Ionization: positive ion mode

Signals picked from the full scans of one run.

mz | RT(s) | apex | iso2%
592.117 | 251 | 2.7e1 | -
1183.212 | 251 | 4.2e1 | -
592.611 | 251 | 2.4e1 | -
310.044 | 251 | 2.0e1 | -
603.101 | 251 | 1.5e1 | -
664.083 | 252 | 3.7e1 | -
330.550 | 252 | 2.0e1 | -
1153.277 | 252 | 1.3e1 | -
110.019 | 252 | 1.1e1 | -
158.006 | 253 | 1.4e1 | -
159.104 | 253 | 1.2e1 | -
257.065 | 253 | 9.1e0 | -
181.052 | 253 | 3.4e1 | -
596.176 | 254 | 3.6e1 | -
484.234 | 254 | 1.2e1 | -
141.963 | 254 | 3.2e1 | -
361.143 | 255 | 1.0e1 | -
159.965 | 256 | 1.1e1 | -
236.938 | 256 | 1.2e1 | -
114.971 | 256 | 1.1e1 | -
141.959 | 257 | 3.0e1 | -
611.168 | 257 | 1.1e1 | -
111.986 | 258 | 1.6e1 | -
619.142 | 258 | 3.2e1 | -
567.061 | 258 | 1.2e1 | -
649.579 | 258 | 1.2e1 | -
529.041 | 259 | 4.9e1 | -
945.157 | 259 | 1.6e1 | -
738.079 | 259 | 1.6e1 | -
1245.228 | 259 | 3.1e1 | -
325.047 | 259 | 2.4e1 | -
600.759 | 259 | 2.0e1 | -
102.096 | 259 | 1.3e1 | -
694.098 | 260 | 1.4e1 | -
611.159 | 260 | 1.3e1 | -
143.963 | 260 | 8.5e0 | -
110.019 | 260 | 1.0e1 | -
156.965 | 261 | 1.2e1 | -
279.174 | 261 | 1.0e1 | -
128.953 | 262 | 4.9e1 | -
154.994 | 262 | 1.4e1 | -
169.979 | 262 | 1.1e1 | -
741.200 | 264 | 3.5e1 | -
525.291 | 264 | 2.4e1 | -
117.933 | 264 | 9.1e0 | -
102.092 | 264 | 9.1e0 | -
756.188 | 265 | 4.2e1 | -
115.963 | 265 | 1.4e1 | -
665.081 | 265 | 1.4e1 | -
771.210 | 265 | 2.7e1 | -
158.003 | 265 | 1.2e1 | -
773.183 | 265 | 1.1e1 | -
1435.307 | 266 | 2.2e1 | -
484.239 | 266 | 2.0e1 | -
169.973 | 266 | 1.3e1 | -
624.165 | 266 | 3.9e1 | -
819.209 | 266 | 3.8e1 | -
559.053 | 266 | 2.7e1 | -
841.126 | 266 | 2.3e1 | -
623.125 | 266 | 2.2e1 | -
840.117 | 266 | 2.1e1 | -
801.192 | 266 | 1.9e1 | -
657.172 | 267 | 3.1e1 | -
320.073 | 267 | 2.3e1 | -
558.052 | 267 | 1.2e1 | -
720.091 | 267 | 1.1e1 | -
579.171 | 268 | 4.1e1 | -
154.990 | 268 | 1.1e1 | -
249.117 | 269 | 1.9e1 | -
737.084 | 270 | 1.3e1 | -
496.222 | 270 | 1.0e1 | -
115.966 | 271 | 1.5e1 | -
156.967 | 271 | 9.1e0 | -
483.249 | 271 | 4.2e1 | -
771.214 | 271 | 3.8e1 | -
100.509 | 271 | 1.1e1 | -
171.993 | 272 | 1.3e1 | -
332.221 | 273 | 3.3e1 | -
681.151 | 273 | 1.0e1 | -
102.015 | 273 | 8.6e0 | -
158.004 | 275 | 1.5e1 | -
637.189 | 275 | 9.1e0 | -
147.046 | 276 | 1.4e1 | -
102.011 | 276 | 1.0e1 | -
565.161 | 277 | 9.1e0 | -
111.987 | 278 | 1.8e1 | -
156.964 | 278 | 9.1e0 | -
159.965 | 278 | 1.1e1 | -
114.970 | 279 | 1.3e1 | -
669.166 | 280 | 4.9e1 | -
137.060 | 281 | 1.8e1 | -
186.961 | 282 | 4.5e1 | -
787.204 | 282 | 4.1e1 | -
577.156 | 282 | 1.8e1 | -
545.193 | 283 | 2.3e1 | -
596.175 | 283 | 1.2e1 | -
236.942 | 283 | 9.1e0 | -
625.164 | 283 | 1.6e1 | -
158.003 | 283 | 1.4e1 | -
139.992 | 284 | 9.1e0 | -
186.957 | 284 | 3.7e1 | -
485.111 | 284 | 1.5e1 | -
142.969 | 284 | 9.1e0 | -
156.967 | 286 | 1.4e1 | -
236.947 | 286 | 1.0e1 | -
339.074 | 287 | 4.9e1 | -
171.996 | 287 | 1.4e1 | -
169.979 | 288 | 1.6e1 | -
114.970 | 288 | 1.0e1 | -
171.993 | 290 | 1.1e1 | -
854.132 | 291 | 4.6e1 | -
855.140 | 292 | 5.1e1 | -
375.004 | 292 | 1.1e1 | -
147.045 | 292 | 4.2e1 | -
679.103 | 292 | 2.9e1 | -
812.677 | 292 | 2.4e1 | -
428.070 | 292 | 2.0e1 | -
211.134 | 292 | 1.0e1 | -
856.126 | 293 | 1.8e1 | -
824.616 | 293 | 1.7e1 | -
829.130 | 293 | 1.5e1 | -
1595.355 | 293 | 4.7e1 | -
797.660 | 293 | 3.3e1 | -
782.666 | 293 | 2.5e1 | -
744.403 | 293 | 2.5e1 | -
1542.433 | 293 | 2.2e1 | -
797.136 | 293 | 2.1e1 | -
398.057 | 293 | 1.7e1 | -
390.071 | 293 | 9.1e0 | -
648.078 | 294 | 4.5e1 | -
784.179 | 294 | 9.6e0 | -
649.084 | 294 | 3.6e1 | -
413.065 | 294 | 3.0e1 | -
414.062 | 294 | 1.8e1 | -
625.171 | 295 | 1.7e1 | -
111.985 | 295 | 2.4e1 | -
708.106 | 295 | 9.1e0 | -
385.127 | 296 | 5.1e1 | -
186.959 | 296 | 3.8e1 | -
677.167 | 296 | 2.7e1 | -
449.189 | 296 | 1.0e1 | -
851.266 | 296 | 9.1e0 | -
175.149 | 297 | 1.8e1 | -
568.178 | 298 | 1.5e1 | -
169.981 | 299 | 1.6e1 | -
158.003 | 299 | 1.5e1 | -
111.980 | 299 | 1.9e1 | -
115.966 | 299 | 1.6e1 | -
171.995 | 299 | 1.2e1 | -
347.078 | 300 | 2.6e1 | -
141.960 | 301 | 4.2e1 | -
438.104 | 302 | 3.7e1 | -
117.935 | 303 | 1.1e1 | -
209.157 | 303 | 2.3e1 | -
156.970 | 303 | 1.3e1 | -
112.957 | 303 | 1.2e1 | -
273.163 | 303 | 9.1e0 | -
569.311 | 304 | 2.2e1 | -
186.962 | 305 | 3.6e1 | -
531.118 | 307 | 1.0e1 | -
112.961 | 307 | 1.4e1 | -
744.230 | 308 | 2.0e1 | -
763.195 | 308 | 1.4e1 | -
351.073 | 309 | 3.2e1 | -
158.004 | 309 | 1.3e1 | -
317.028 | 309 | 5.1e1 | -
595.166 | 310 | 2.4e1 | -
145.933 | 310 | 1.6e1 | -
158.009 | 311 | 1.3e1 | -
139.025 | 311 | 9.1e0 | -
639.194 | 311 | 3.7e1 | -
110.019 | 312 | 1.7e1 | -
477.283 | 312 | 1.1e1 | -
433.117 | 313 | 2.7e1 | -
145.932 | 314 | 1.5e1 | -
169.983 | 314 | 1.5e1 | -
159.968 | 315 | 1.4e1 | -
449.109 | 315 | 9.1e0 | -
761.261 | 315 | 1.4e1 | -
105.035 | 316 | 2.5e1 | -
123.047 | 316 | 1.4e1 | -
171.994 | 316 | 1.1e1 | -
115.963 | 317 | 1.7e1 | -
186.958 | 317 | 4.6e1 | -
111.986 | 317 | 1.8e1 | -
401.168 | 318 | 1.2e1 | -
149.025 | 318 | 1.1e1 | -
1007.239 | 319 | 4.3e1 | -
633.088 | 319 | 3.1e1 | -
605.077 | 319 | 1.9e1 | -
330.079 | 319 | 1.6e1 | -
516.117 | 320 | 9.1e0 | -
565.166 | 320 | 1.1e1 | -
845.215 | 321 | 1.9e1 | -
171.993 | 322 | 1.0e1 | -
145.932 | 322 | 1.4e1 | -
159.968 | 322 | 1.3e1 | -
149.132 | 323 | 1.2e1 | -
143.958 | 323 | 1.0e1 | -
100.508 | 323 | 1.1e1 | -
